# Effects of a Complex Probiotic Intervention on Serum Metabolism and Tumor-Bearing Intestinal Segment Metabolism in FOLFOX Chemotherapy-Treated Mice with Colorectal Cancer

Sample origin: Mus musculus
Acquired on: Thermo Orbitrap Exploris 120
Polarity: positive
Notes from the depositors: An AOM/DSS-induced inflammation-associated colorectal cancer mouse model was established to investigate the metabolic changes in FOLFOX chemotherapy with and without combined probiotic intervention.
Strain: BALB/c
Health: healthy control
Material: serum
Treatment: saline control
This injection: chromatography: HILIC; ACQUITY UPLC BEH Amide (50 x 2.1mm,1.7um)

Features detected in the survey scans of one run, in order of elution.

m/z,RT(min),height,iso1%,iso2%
298.814,3.09,3.2e5,-,-
354.780,3.09,1.7e5,-,-
145.108,3.09,1.3e5,-,-
216.868,3.09,1.3e5,-,-
277.105,3.09,8.6e4,-,-
300.812,3.09,8.6e4,-,-
334.865,3.09,8.2e4,-,-
158.129,3.09,7.5e4,-,-
515.695,3.09,6.4e4,-,-
141.066,3.11,1.8e6,6,-
174.124,3.11,1.3e6,8,-
174.113,3.11,1.1e6,-,-
70.065,3.11,1.0e6,6,-
98.071,3.11,2.4e5,-,-
78.956,3.11,1.6e5,-,-
123.055,3.11,1.3e5,-,-
87.067,3.11,8.5e4,-,-
193.962,3.11,6.9e4,-,-
229.155,3.12,3.7e5,12,-
241.155,3.12,2.6e5,-,-
168.077,3.12,8.4e4,-,-
144.113,3.12,8.3e4,-,-
188.176,3.12,8.2e4,-,-
133.032,3.12,6.8e4,-,-
399.765,3.12,6.2e4,-,-
144.102,3.13,1.4e5,-,-
119.118,3.13,1.1e5,-,-
128.082,3.13,8.0e4,-,-
148.097,3.13,8.0e4,-,-
95.060,3.13,7.7e4,-,-
199.999,3.13,7.4e4,-,-
135.121,3.13,7.2e4,-,-
275.278,3.13,6.0e4,-,-
198.087,3.15,3.2e6,-,-
97.076,3.15,3.3e5,-,-
228.159,3.15,2.3e5,-,-
190.098,3.15,1.9e5,-,-
200.023,3.15,1.7e5,-,-
197.140,3.15,1.5e5,-,-
202.119,3.15,1.5e5,-,-
199.001,3.15,1.4e5,-,-
89.035,3.15,1.1e5,-,-
110.071,3.15,1.1e5,-,-
130.159,3.15,1.0e5,-,-
180.102,3.15,9.1e4,-,-
229.037,3.15,8.8e4,-,-
445.185,3.15,8.1e4,-,-
167.048,3.15,6.8e4,-,-
347.150,3.15,6.5e4,-,-
279.093,3.15,6.2e4,-,-
125.107,3.15,6.2e4,-,-
162.113,3.16,1.9e6,-,-
111.055,3.16,1.2e6,5,-
83.060,3.16,7.6e5,4,-
101.071,3.16,3.7e5,-,-
144.982,3.16,3.5e5,-,-
173.071,3.16,2.3e5,11,-
89.071,3.16,2.2e5,-,-
131.118,3.16,2.0e5,-,-
146.980,3.16,1.7e5,-,-
142.035,3.16,1.7e5,-,-
142.086,3.16,1.4e5,-,-
188.128,3.16,1.2e5,-,-
100.076,3.16,1.0e5,-,-
231.170,3.16,1.0e5,-,-
216.134,3.16,8.0e4,-,-
185.092,3.16,6.8e4,-,-
158.154,3.16,6.5e4,-,-
161.092,3.16,6.4e4,-,-
202.180,3.16,6.3e4,-,-
290.269,3.16,5.9e4,-,-
133.061,3.17,2.5e6,-,-
115.050,3.17,2.4e6,-,-
130.097,3.17,1.7e6,5,-
90.055,3.17,1.0e6,-,-
74.096,3.17,8.7e5,5,-
127.098,3.17,7.3e5,5,16
245.150,3.17,4.4e5,-,-
112.087,3.17,3.6e5,-,-
274.274,3.17,3.4e5,-,-
189.160,3.17,2.5e5,9,11
99.092,3.17,2.3e5,-,-
75.055,3.17,2.0e5,-,-
114.055,3.17,2.0e5,-,-
155.043,3.17,1.5e5,-,-
108.056,3.17,1.4e5,-,-
126.055,3.17,1.4e5,-,-
74.060,3.17,1.4e5,-,-
262.165,3.17,1.3e5,-,-
239.114,3.17,1.1e5,-,-
87.055,3.17,1.1e5,-,-
85.076,3.17,1.0e5,-,-
281.090,3.17,1.0e5,-,-
152.071,3.17,9.8e4,-,-
140.118,3.17,9.7e4,-,-
179.118,3.17,9.3e4,-,-
125.071,3.17,9.0e4,-,-
129.066,3.17,8.8e4,-,-
106.086,3.17,8.7e4,-,-
199.180,3.17,8.4e4,-,-
99.055,3.17,7.9e4,-,-
203.150,3.17,7.9e4,-,-
116.986,3.17,7.4e4,-,-
442.194,3.17,6.7e4,-,-
171.076,3.17,6.6e4,-,-
139.061,3.17,6.4e4,-,-
169.076,3.17,6.3e4,-,-
113.071,3.17,6.3e4,-,-
97.040,3.17,6.2e4,-,-
72.044,3.17,6.1e4,-,-
238.119,3.17,5.9e4,-,-
232.118,3.17,5.8e4,-,-
204.134,3.19,1.7e6,8,-
104.071,3.19,6.0e5,-,-
127.050,3.19,4.0e5,-,-
175.119,3.19,3.5e5,-,-
86.060,3.19,3.2e5,-,-
147.076,3.19,2.4e5,-,-
246.134,3.19,2.3e5,-,-
176.128,3.19,2.2e5,-,-
157.097,3.19,1.9e5,-,-
144.066,3.19,1.5e5,-,-
185.032,3.19,1.3e5,-,-
116.082,3.19,1.2e5,-,-
225.207,3.19,1.0e5,-,-
81.045,3.19,9.2e4,-,-
124.039,3.19,8.5e4,-,-
160.097,3.19,8.2e4,-,-
188.082,3.19,8.0e4,-,-
228.196,3.19,7.7e4,-,-
153.088,3.19,7.1e4,-,-
294.155,3.19,7.1e4,-,-
156.077,3.19,6.9e4,-,-
122.081,3.19,6.8e4,-,-
758.569,3.19,5.8e4,50,-
85.132,3.20,1.8e6,-,-
218.139,3.20,1.3e6,-,-
214.144,3.20,7.9e4,-,-
190.107,3.21,6.2e5,-,-
271.140,3.21,3.0e5,-,-
124.024,3.21,1.0e5,-,-
540.447,3.21,8.9e4,-,-
614.484,3.21,7.1e4,47,-
658.511,3.21,6.0e4,-,-
152.142,3.23,7.2e5,-,-
901.230,3.23,1.2e5,-,-
684.204,3.23,1.2e5,-,-
610.185,3.23,1.1e5,53,51
685.204,3.23,8.7e4,60,-
526.432,3.23,8.0e4,30,-
584.474,3.23,7.3e4,-,-
116.030,3.23,6.4e4,-,-
282.222,3.23,6.3e4,-,-
482.405,3.23,6.0e4,-,-
227.162,3.23,6.0e4,-,-
158.188,3.24,3.3e5,-,-
83.120,3.24,3.0e5,-,-
161.198,3.24,3.0e5,-,-
123.088,3.24,1.8e5,-,-
147.113,3.24,1.3e5,-,-
570.458,3.24,9.7e4,44,-
179.024,3.24,9.6e4,-,-
280.162,3.24,7.9e4,-,-
628.500,3.24,6.2e4,-,-
232.009,3.24,6.2e4,-,-
168.251,3.25,1.7e6,-,-
166.086,3.25,9.6e5,11,-
196.097,3.25,3.1e5,-,-
85.136,3.25,3.0e5,-,-
167.244,3.25,2.0e5,-,-
85.135,3.25,2.0e5,-,-
146.081,3.25,1.8e5,-,-
283.140,3.25,1.2e5,-,-
174.128,3.25,6.1e4,-,-
117.066,3.26,1.0e6,6,-
283.062,3.26,8.2e5,-,-
191.081,3.26,1.4e5,-,-
102.055,3.26,7.9e4,-,-
88.022,3.26,7.7e4,-,-
144.927,3.28,8.9e5,-,-
344.984,3.29,7.7e5,-,-
902.923,3.30,2.9e6,-,-
820.920,3.30,2.6e6,-,-
284.972,3.30,1.2e6,-,-
448.978,3.30,7.4e5,-,-
516.987,3.31,3.3e6,20,-
186.984,3.31,2.2e6,-,-
580.973,3.31,1.9e6,-,-
187.004,3.31,1.9e6,-,-
582.995,3.31,1.3e6,-,-
106.996,3.31,1.3e6,-,-
294.964,3.31,1.0e6,-,-
1166.974,3.31,9.0e5,-,-
299.009,3.31,6.7e5,-,-
135.003,3.31,5.9e5,-,-
1130.533,3.32,3.0e6,-,-
1154.495,3.32,2.0e6,-,-
554.999,3.32,1.4e6,-,-
254.983,3.32,1.2e6,-,-
584.983,3.32,1.1e6,-,-
906.974,3.32,8.5e5,-,-
747.001,3.32,7.5e5,-,-
829.004,3.32,7.3e5,-,-
73.553,3.32,7.0e5,-,-
301.141,3.32,6.9e5,-,-
560.980,3.32,4.3e5,-,-
87.220,3.33,3.3e6,-,-
1183.014,3.33,3.2e6,-,-
1072.491,3.33,3.0e6,-,-
1142.513,3.33,2.8e6,-,-
96.332,3.33,2.4e6,-,-
111.892,3.33,2.3e6,-,-
1171.535,3.33,2.2e6,183,-
1183.515,3.33,2.2e6,-,-
72.222,3.33,2.0e6,-,-
75.558,3.33,1.9e6,-,-
76.777,3.33,1.9e6,-,-
81.333,3.33,1.6e6,-,-
597.511,3.33,1.6e6,-,-
84.669,3.33,1.5e6,-,-
105.443,3.33,1.4e6,-,-
418.989,3.33,1.3e6,-,-
707.988,3.33,1.3e6,-,-
85.889,3.33,1.2e6,-,-
93.781,3.33,1.2e6,-,-
90.445,3.33,1.2e6,-,-
80.002,3.33,1.1e6,-,-
789.990,3.33,1.0e6,-,-
95.000,3.33,1.0e6,-,-
543.982,3.33,1.0e6,-,-
625.985,3.33,9.5e5,-,-
664.998,3.33,9.4e5,-,-
121.004,3.33,9.2e5,-,-
99.556,3.33,7.9e5,-,-
102.892,3.33,7.8e5,-,-
1125.975,3.33,7.1e5,-,-
1140.321,3.33,6.7e5,-,-
76.833,3.33,6.2e5,-,-
104.112,3.33,6.0e5,-,-
78.220,3.33,5.8e5,-,-
1113.491,3.34,2.7e6,93,-
188.999,3.34,2.4e6,-,-
1165.973,3.34,2.4e6,-,-
1002.467,3.34,2.4e6,66,-
1125.474,3.34,1.5e6,-,-
786.481,3.34,1.0e6,-,-
500.991,3.34,9.9e5,-,-
748.990,3.34,8.9e5,-,-
82.664,3.34,7.9e5,-,-
146.019,3.34,6.9e5,-,-
87.332,3.34,5.4e5,-,-
498.469,3.35,3.2e6,-,-
1166.473,3.35,1.4e6,-,-
228.022,3.35,6.9e5,-,-
91.776,3.35,6.8e5,-,-
742.967,3.37,3.2e6,-,-
633.454,3.37,3.2e6,-,-
1025.927,3.37,3.0e6,-,-
1095.949,3.37,2.6e6,-,-
891.444,3.37,2.6e6,101,-
932.445,3.37,2.5e6,-,-
809.441,3.37,2.5e6,-,-
592.453,3.37,2.4e6,38,-
850.442,3.37,2.0e6,-,-
1055.449,3.37,1.9e6,-,-
1014.447,3.37,1.8e6,-,-
961.967,3.37,1.7e6,-,-
1107.931,3.37,1.6e6,-,-
824.970,3.37,1.4e6,-,-
1014.951,3.37,8.6e5,-,-
89.883,3.37,7.8e5,-,-
271.973,3.37,7.5e5,-,-
518.966,3.37,7.3e5,-,-
468.946,3.38,3.2e6,-,-
943.924,3.38,3.2e6,-,-
144.985,3.38,2.9e6,-,-
540.948,3.38,2.9e6,17,-
727.438,3.38,2.9e6,111,-
1078.909,3.38,2.9e6,-,-
984.926,3.38,2.6e6,-,-
768.439,3.38,2.5e6,-,-
510.449,3.38,2.5e6,-,-
873.902,3.38,2.3e6,31,-
686.436,3.38,2.2e6,-,-
551.451,3.38,2.2e6,45,-
645.434,3.38,2.1e6,126,-
955.904,3.38,2.1e6,25,-
1160.913,3.38,1.9e6,-,-
458.945,3.38,1.9e6,-,-
862.423,3.38,1.8e6,-,-
1066.929,3.38,1.7e6,-,-
974.922,3.38,1.7e6,-,-
885.882,3.38,1.6e6,-,-
780.420,3.38,1.5e6,-,-
926.884,3.38,1.5e6,-,-
766.929,3.38,1.5e6,-,-
739.418,3.38,1.5e6,-,-
821.421,3.38,1.4e6,-,-
698.417,3.38,1.4e6,-,-
604.433,3.38,1.4e6,57,-
563.431,3.38,1.3e6,-,-
870.939,3.38,1.2e6,-,-
788.934,3.38,1.0e6,-,-
985.428,3.38,1.0e6,-,-
522.430,3.38,1.0e6,-,-
71.660,3.38,9.8e5,-,-
80.771,3.38,9.0e5,-,-
107.967,3.38,4.7e5,-,-
574.911,3.39,3.3e6,-,-
627.892,3.39,3.2e6,15,-
810.915,3.39,3.2e6,-,-
709.896,3.39,3.0e6,17,-
544.034,3.39,2.9e6,-,-
492.908,3.39,2.9e6,-,-
791.899,3.39,2.9e6,31,-
646.912,3.39,2.8e6,-,-
684.925,3.39,2.5e6,-,-
844.881,3.39,2.2e6,-,-
380.028,3.39,2.2e6,-,-
216.022,3.39,1.8e6,-,-
803.879,3.39,1.7e6,-,-
680.875,3.39,1.7e6,-,-
774.858,3.39,1.6e6,-,-
639.874,3.39,1.5e6,-,-
721.876,3.39,1.5e6,-,-
104.997,3.39,1.4e6,-,-
952.941,3.39,1.3e6,-,-
856.861,3.39,1.3e6,-,-
730.893,3.39,1.3e6,-,-
376.942,3.39,1.3e6,-,-
892.918,3.39,1.2e6,-,-
624.930,3.39,1.2e6,-,-
815.860,3.39,1.2e6,-,-
938.864,3.39,1.1e6,-,-
657.415,3.39,1.1e6,-,-
762.877,3.39,1.1e6,-,-
706.932,3.39,9.9e5,-,-
616.414,3.39,9.8e5,-,-
575.412,3.39,9.7e5,-,-
751.398,3.39,9.5e5,95,-
481.429,3.39,9.3e5,-,-
710.397,3.39,9.1e5,55,-
894.900,3.39,8.8e5,-,-
827.840,3.39,8.0e5,-,-
976.901,3.39,7.7e5,-,-
469.448,3.39,7.7e5,-,-
790.886,3.39,7.3e5,-,-
534.411,3.39,7.1e5,-,-
459.921,3.39,6.9e5,-,-
916.883,3.39,6.3e5,-,-
460.924,3.39,5.8e5,-,-
321.986,3.40,2.6e6,-,-
545.890,3.40,1.8e6,-,-
692.855,3.40,1.8e6,-,-
403.988,3.40,1.7e6,-,-
598.872,3.40,1.7e6,-,-
812.896,3.40,1.3e6,-,-
463.886,3.40,1.3e6,-,-
651.853,3.40,1.2e6,-,-
557.870,3.40,1.1e6,-,-
564.909,3.40,1.1e6,-,-
451.906,3.40,1.0e6,-,-
361.979,3.40,1.0e6,-,-
516.869,3.40,1.0e6,-,-
443.982,3.40,9.8e5,-,-
663.835,3.40,9.7e5,-,-
834.877,3.40,9.3e5,-,-
752.875,3.40,7.3e5,-,-
279.975,3.40,7.0e5,-,-
708.882,3.40,6.4e5,-,-
542.927,3.40,6.1e5,-,-
427.949,3.40,5.0e5,-,-
364.008,3.41,3.0e6,-,-
422.050,3.41,2.1e6,-,-
446.011,3.41,2.1e6,-,-
321.997,3.41,1.9e6,-,-
216.033,3.41,1.8e6,-,-
610.852,3.41,1.8e6,-,-
282.005,3.41,1.2e6,-,-
298.036,3.41,1.2e6,-,-
475.867,3.41,1.2e6,-,-
626.884,3.41,1.1e6,-,-
648.891,3.41,1.0e6,-,-
469.972,3.41,9.3e5,-,-
569.851,3.41,9.0e5,-,-
487.847,3.41,8.2e5,-,-
652.846,3.41,7.9e5,-,-
482.906,3.41,6.4e5,-,-
385.940,3.41,3.5e5,-,-
544.881,3.42,1.6e6,-,-
90.055,3.42,1.5e6,-,-
210.956,3.42,1.5e6,-,-
387.969,3.42,1.4e6,-,-
541.819,3.42,9.1e5,-,-
588.871,3.42,7.3e5,-,-
670.873,3.42,6.9e5,-,-
605.793,3.42,5.5e5,-,-
484.886,3.42,5.5e5,-,-
133.074,3.42,5.2e5,-,-
908.743,3.42,4.8e5,-,-
